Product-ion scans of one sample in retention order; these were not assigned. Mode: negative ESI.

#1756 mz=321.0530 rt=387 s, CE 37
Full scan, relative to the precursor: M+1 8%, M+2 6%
237.0916[1.00]
79.9573[0.21]

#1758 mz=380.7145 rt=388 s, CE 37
126.9050[1.00]
380.7147[0.14]

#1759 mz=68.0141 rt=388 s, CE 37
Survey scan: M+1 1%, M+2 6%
68.0142[1.00]
50.0034[0.84]

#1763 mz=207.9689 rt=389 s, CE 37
124.0074[1.00]
79.9573[0.11]

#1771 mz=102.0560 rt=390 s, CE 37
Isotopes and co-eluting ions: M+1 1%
102.0561[1.00]
73.2717[0.85]
67.3843[0.57]
64.0854[0.53]

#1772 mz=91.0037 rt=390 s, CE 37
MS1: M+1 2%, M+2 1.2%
50.0033[1.00]
74.6286[0.49]
80.5789[0.47]

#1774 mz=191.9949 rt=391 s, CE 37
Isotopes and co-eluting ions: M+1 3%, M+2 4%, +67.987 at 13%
124.0074[1.00]
79.9574[0.12]

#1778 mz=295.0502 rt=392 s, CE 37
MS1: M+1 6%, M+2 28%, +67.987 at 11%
237.0915[1.00]
295.0503[0.26]
79.9573[0.22]

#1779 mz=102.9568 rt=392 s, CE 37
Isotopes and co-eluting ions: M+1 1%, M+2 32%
74.9618[1.00]
59.0136[0.88]
102.9566[0.18]
99.0497[0.08]

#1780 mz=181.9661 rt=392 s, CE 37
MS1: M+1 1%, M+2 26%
124.0075[1.00]
79.9573[0.10]

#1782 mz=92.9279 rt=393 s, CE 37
92.9280[1.00]

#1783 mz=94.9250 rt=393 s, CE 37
94.9251[1.00]
95.0189[0.01]

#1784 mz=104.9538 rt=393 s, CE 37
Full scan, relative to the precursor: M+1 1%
76.9591[1.00]
104.9540[0.15]
79.1886[0.07]
102.8325[0.07]

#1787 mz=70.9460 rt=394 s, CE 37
70.9461[1.00]
66.6775[0.04]
59.3696[0.04]
60.6647[0.03]
61.3642[0.03]
50.2463[0.03]

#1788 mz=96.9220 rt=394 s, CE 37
96.9221[1.00]
54.0098[0.01]

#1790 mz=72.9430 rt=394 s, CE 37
72.9432[1.00]
72.9931[0.23]
71.5135[0.22]
71.7422[0.06]

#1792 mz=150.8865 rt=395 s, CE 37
92.9280[1.00]

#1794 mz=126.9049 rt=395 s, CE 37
126.9051[1.00]

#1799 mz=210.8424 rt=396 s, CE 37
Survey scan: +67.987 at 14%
92.9280[1.00]
94.9251[0.98]

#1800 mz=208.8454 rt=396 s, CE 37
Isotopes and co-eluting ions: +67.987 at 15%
92.9280[1.00]

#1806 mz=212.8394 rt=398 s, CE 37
94.9252[1.00]
96.9222[0.24]
92.9282[0.23]

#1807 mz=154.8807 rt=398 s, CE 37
94.9251[1.00]
96.9221[0.50]

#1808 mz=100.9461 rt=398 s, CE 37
100.9461[1.00]
84.9512[0.04]

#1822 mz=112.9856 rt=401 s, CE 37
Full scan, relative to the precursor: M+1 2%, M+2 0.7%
70.7691[1.00]
70.7731[0.81]
84.9907[0.69]
97.3832[0.50]
52.3465[0.27]

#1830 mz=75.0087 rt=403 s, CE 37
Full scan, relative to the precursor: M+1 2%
75.0088[1.00]
72.9930[0.07]
70.6333[0.04]

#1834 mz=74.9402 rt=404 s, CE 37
72.9932[1.00]
74.9406[0.47]

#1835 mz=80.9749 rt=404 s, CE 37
70.9341[1.00]
70.9300[0.78]
53.9549[0.22]

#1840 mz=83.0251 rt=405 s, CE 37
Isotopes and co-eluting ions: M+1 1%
83.0251[1.00]
82.9542[0.01]

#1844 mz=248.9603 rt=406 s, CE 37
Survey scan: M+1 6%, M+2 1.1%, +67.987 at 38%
112.9858[1.00]

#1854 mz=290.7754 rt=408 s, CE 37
126.9049[1.00]
290.7757[0.23]
94.9250[0.19]
96.9220[0.09]

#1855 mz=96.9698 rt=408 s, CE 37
77.9509[1.00]
80.9740[0.89]

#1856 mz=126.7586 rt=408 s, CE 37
126.9050[1.00]
127.0489[0.01]

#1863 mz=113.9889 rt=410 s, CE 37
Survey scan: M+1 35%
72.5342[1.00]
93.3643[0.73]
94.5436[0.69]
71.9984[0.67]
57.3798[0.63]

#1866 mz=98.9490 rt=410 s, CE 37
98.9491[1.00]
82.9542[0.05]

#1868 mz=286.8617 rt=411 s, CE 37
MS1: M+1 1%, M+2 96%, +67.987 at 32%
92.9280[1.00]
102.9569[0.07]
94.9252[0.04]

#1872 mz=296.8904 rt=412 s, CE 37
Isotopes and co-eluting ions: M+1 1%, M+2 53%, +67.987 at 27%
92.9280[1.00]
102.9568[0.47]

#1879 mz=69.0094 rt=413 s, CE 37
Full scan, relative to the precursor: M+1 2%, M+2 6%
69.0094[1.00]
66.8891[0.03]
61.6510[0.02]
62.4039[0.02]

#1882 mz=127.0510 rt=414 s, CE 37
126.9052[1.00]

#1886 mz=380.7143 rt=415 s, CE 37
126.9050[1.00]
380.7143[0.14]

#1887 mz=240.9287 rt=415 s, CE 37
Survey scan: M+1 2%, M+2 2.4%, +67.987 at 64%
104.9539[1.00]
112.9858[0.08]

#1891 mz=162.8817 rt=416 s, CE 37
94.9251[1.00]
126.9051[0.35]

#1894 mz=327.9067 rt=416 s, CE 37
126.9051[1.00]

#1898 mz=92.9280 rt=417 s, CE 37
92.9280[1.00]
72.8951[0.01]
85.4467[0.01]
67.2024[0.01]
67.3241[0.01]

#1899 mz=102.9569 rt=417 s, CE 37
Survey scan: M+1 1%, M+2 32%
74.9621[1.00]
59.0136[0.25]
72.5134[0.22]
52.1413[0.12]
67.1547[0.11]
56.4661[0.11]

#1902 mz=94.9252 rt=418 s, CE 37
94.9251[1.00]
50.3763[0.01]
83.3223[0.01]

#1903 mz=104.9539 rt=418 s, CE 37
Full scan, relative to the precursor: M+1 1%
76.9589[1.00]
71.5014[0.34]
104.9535[0.22]
71.5243[0.15]
60.6935[0.14]

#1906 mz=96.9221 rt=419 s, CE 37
96.9221[1.00]
52.4647[0.01]
62.9822[0.01]
81.7688[0.01]
78.1293[0.01]

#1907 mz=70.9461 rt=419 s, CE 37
70.9461[1.00]
56.3270[0.12]
50.4459[0.11]
63.4302[0.11]
61.3326[0.11]
59.7706[0.10]

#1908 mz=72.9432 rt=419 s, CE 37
72.9433[1.00]
62.7668[0.17]

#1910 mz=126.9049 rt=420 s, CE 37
126.9050[1.00]
127.0488[0.01]

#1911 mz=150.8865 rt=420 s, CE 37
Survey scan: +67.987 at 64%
92.9281[1.00]

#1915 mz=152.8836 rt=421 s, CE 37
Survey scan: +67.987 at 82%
94.9251[1.00]
92.9280[0.49]
85.0043[0.05]

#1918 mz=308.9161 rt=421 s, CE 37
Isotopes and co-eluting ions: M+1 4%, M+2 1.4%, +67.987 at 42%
104.9539[1.00]
112.9857[0.13]

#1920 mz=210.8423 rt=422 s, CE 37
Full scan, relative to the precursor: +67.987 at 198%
92.9280[1.00]
94.9251[0.97]

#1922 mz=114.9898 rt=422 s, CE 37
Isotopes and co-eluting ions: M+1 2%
70.8005[1.00]
70.7963[0.41]
73.0406[0.28]
61.5006[0.17]
69.3399[0.17]
109.3846[0.16]
61.9269[0.15]
60.5633[0.15]

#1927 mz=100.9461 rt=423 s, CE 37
100.9462[1.00]
71.0112[0.04]
84.9512[0.04]
57.0343[0.01]
78.0546[0.01]

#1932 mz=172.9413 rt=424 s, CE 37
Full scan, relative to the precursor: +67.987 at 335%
104.9540[1.00]

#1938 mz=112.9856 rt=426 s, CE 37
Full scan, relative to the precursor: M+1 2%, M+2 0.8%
92.3256[1.00]
84.9911[0.93]
104.2659[0.87]
86.9307[0.81]

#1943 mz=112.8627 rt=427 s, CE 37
84.9908[1.00]
72.6426[0.93]
56.6737[0.60]
64.1621[0.59]
100.9686[0.58]
86.1688[0.57]
51.0648[0.54]
81.6002[0.52]
57.2116[0.51]

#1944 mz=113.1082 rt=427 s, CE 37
84.9909[1.00]
63.1842[0.24]
102.3361[0.24]
75.0857[0.23]
62.3586[0.20]

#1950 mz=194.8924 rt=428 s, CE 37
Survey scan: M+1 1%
126.9051[1.00]

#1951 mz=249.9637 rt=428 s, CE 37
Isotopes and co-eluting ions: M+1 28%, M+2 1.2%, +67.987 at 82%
113.9889[1.00]
112.9856[1.00]

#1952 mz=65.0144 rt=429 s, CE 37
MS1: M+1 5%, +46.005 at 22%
65.0145[1.00]
64.0066[0.06]

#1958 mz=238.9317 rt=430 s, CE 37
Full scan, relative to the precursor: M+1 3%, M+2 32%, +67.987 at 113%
102.9566[1.00]
112.9855[0.08]

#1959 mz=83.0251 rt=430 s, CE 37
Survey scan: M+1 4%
83.0251[1.00]
54.0955[0.02]
62.1498[0.02]
77.3335[0.01]
65.4602[0.01]
51.1458[0.01]

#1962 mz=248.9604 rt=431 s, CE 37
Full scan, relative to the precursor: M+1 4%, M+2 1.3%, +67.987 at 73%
112.9857[1.00]

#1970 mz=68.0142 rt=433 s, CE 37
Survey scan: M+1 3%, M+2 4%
68.0142[1.00]
50.0033[0.78]

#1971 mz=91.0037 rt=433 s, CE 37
70.9428[1.00]
56.0005[0.13]
63.6684[0.13]
55.5011[0.12]

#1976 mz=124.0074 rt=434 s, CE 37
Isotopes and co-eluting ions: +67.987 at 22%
79.9574[1.00]
124.0075[0.90]

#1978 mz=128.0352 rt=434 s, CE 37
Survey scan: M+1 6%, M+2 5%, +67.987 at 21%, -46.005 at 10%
128.0352[1.00]
70.7440[0.17]
122.5719[0.02]

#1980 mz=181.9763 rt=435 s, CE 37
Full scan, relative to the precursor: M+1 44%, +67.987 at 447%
113.9889[1.00]
124.0075[0.41]
112.9860[0.37]
104.0981[0.08]

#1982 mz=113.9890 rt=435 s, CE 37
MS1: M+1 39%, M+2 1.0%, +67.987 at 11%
72.5336[1.00]
72.5559[0.84]
73.7877[0.69]
62.0565[0.67]
64.9514[0.61]
60.5365[0.58]

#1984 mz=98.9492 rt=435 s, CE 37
98.9490[1.00]
82.9542[0.04]
50.0032[0.01]
79.8704[0.01]

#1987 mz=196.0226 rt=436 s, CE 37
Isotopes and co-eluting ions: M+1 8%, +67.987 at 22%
128.0354[1.00]

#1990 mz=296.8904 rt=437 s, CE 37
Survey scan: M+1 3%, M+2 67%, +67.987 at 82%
92.9280[1.00]
102.9568[0.45]

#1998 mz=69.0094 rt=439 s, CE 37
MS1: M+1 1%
69.0094[1.00]
51.0066[0.06]

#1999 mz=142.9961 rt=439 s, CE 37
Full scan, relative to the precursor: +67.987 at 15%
75.0088[1.00]
72.0770[0.13]
116.0254[0.11]
88.8646[0.06]
64.9038[0.05]

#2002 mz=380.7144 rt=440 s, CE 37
126.9050[1.00]
380.7148[0.12]

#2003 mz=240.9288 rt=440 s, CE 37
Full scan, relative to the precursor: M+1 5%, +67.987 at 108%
104.9539[1.00]
112.9856[0.08]

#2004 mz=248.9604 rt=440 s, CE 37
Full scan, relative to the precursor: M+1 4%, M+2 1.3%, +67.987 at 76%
114.9900[1.00]
112.9857[1.00]
62.9241[0.07]
157.0767[0.07]

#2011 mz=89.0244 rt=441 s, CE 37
89.0245[1.00]
53.9545[0.09]

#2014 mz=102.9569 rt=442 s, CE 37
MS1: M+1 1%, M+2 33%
59.0137[1.00]
74.9618[0.34]
102.9567[0.07]
67.8820[0.04]

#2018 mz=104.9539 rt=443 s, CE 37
72.5169[1.00]
76.9593[0.99]
72.5136[0.91]
91.5658[0.86]
58.6661[0.84]

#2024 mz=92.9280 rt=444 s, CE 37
66.0177[1.00]
65.0144[0.62]
92.9280[0.28]
66.0115[0.15]

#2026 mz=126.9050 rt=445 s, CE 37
126.9051[1.00]

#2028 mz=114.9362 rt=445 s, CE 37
114.9364[1.00]
73.0407[0.22]
68.9550[0.04]

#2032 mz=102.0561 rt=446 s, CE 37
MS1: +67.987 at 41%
87.6992[1.00]

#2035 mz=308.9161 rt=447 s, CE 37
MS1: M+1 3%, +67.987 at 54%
104.9538[1.00]
112.9859[0.14]

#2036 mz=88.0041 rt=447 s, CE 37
83.0215[1.00]

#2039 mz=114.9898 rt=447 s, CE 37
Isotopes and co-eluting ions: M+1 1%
71.0281[1.00]
73.0406[0.29]
108.0258[0.16]
93.9379[0.15]

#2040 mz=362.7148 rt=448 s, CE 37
362.7151[1.00]
126.9051[0.63]
104.9750[0.03]
110.0723[0.03]

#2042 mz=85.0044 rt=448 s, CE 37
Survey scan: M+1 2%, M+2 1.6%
85.0044[1.00]
57.9933[0.07]

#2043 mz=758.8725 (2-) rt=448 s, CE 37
112.9858[1.00]
248.9606[0.38]
316.9475[0.21]
180.9737[0.09]

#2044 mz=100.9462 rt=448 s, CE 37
100.9460[1.00]
57.0343[0.02]
54.1688[0.02]

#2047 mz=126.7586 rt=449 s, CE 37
126.9051[1.00]
127.0495[0.01]

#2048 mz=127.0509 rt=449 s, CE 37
126.9051[1.00]
127.0514[0.01]

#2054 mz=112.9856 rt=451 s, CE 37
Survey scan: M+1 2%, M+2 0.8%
84.9907[1.00]
73.2403[0.49]
84.2365[0.44]
62.5670[0.37]
76.5731[0.36]

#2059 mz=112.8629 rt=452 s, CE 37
71.7065[1.00]
84.9907[0.69]
88.0748[0.27]
80.9215[0.26]
51.0959[0.25]

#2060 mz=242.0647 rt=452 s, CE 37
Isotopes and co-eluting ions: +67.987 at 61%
102.0562[1.00]
174.0775[0.49]
170.0432[0.31]
231.2634[0.06]

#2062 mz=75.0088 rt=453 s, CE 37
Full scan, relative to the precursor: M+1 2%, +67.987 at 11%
75.0088[1.00]
72.9931[0.07]
72.1853[0.02]

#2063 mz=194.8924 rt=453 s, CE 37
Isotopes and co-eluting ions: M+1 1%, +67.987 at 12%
126.9051[1.00]
194.8925[0.04]

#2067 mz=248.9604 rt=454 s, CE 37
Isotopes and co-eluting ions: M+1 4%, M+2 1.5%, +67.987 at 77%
112.9857[1.00]
113.9890[0.81]

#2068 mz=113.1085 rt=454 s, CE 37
84.9908[1.00]
68.9958[0.23]
59.9166[0.16]
59.5968[0.15]

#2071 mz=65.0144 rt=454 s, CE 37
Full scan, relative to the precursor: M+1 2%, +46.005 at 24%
65.0145[1.00]
64.0066[0.07]

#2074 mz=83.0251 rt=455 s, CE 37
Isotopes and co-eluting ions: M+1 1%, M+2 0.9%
83.0251[1.00]
70.4428[0.19]
73.2977[0.01]
81.2303[0.01]

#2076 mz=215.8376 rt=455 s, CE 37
215.8379[1.00]
126.9051[0.54]
179.0991[0.03]
123.9964[0.02]
212.2098[0.02]

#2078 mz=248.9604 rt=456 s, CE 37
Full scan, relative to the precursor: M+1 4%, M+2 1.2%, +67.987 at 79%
112.9857[1.00]

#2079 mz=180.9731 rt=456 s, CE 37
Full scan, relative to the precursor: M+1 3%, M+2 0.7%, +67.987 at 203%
112.9857[1.00]

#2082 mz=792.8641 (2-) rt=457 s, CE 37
112.9856[1.00]
248.9606[0.62]
316.9484[0.37]
384.9362[0.17]
180.9732[0.16]
452.9240[0.06]

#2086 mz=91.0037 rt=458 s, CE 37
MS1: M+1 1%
70.9419[1.00]
50.0033[0.21]

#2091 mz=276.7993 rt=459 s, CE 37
126.9051[1.00]
276.7996[0.95]
70.9917[0.13]
70.9956[0.06]

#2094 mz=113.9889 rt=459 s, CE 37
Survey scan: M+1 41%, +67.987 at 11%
70.7447[1.00]
97.0830[0.10]

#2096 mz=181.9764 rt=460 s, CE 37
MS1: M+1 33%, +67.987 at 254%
113.9886[1.00]
112.9858[0.55]
62.9976[0.13]

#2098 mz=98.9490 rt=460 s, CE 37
98.9491[1.00]
82.9541[0.03]

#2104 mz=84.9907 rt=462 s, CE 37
57.9932[1.00]
59.9616[0.07]

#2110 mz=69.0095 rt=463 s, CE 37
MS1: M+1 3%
69.0094[1.00]
51.0066[0.06]
51.2123[0.03]
52.1506[0.03]

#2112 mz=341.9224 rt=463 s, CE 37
126.9051[1.00]

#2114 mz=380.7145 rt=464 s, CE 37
126.9050[1.00]
380.7147[0.12]

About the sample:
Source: Mus musculus
Acquired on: Thermo Q Exactive Plus Orbitrap
Preparation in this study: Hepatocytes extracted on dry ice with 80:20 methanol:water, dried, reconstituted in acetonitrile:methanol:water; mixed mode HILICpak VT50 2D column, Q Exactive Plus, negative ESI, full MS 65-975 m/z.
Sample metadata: time: 60 min after glutamine; material: primary hepatocytes; treatment: 5 mM glutamine resupply after glutamine-free medium; genotype: GLS2 knockout; chromatography: Other; HILICpak VT50 2D column (150 mm x 2.0 mm, 5 µm particle size, Shodex, Japan)
Project: GLS2KO vs WT mouse hepatocytes
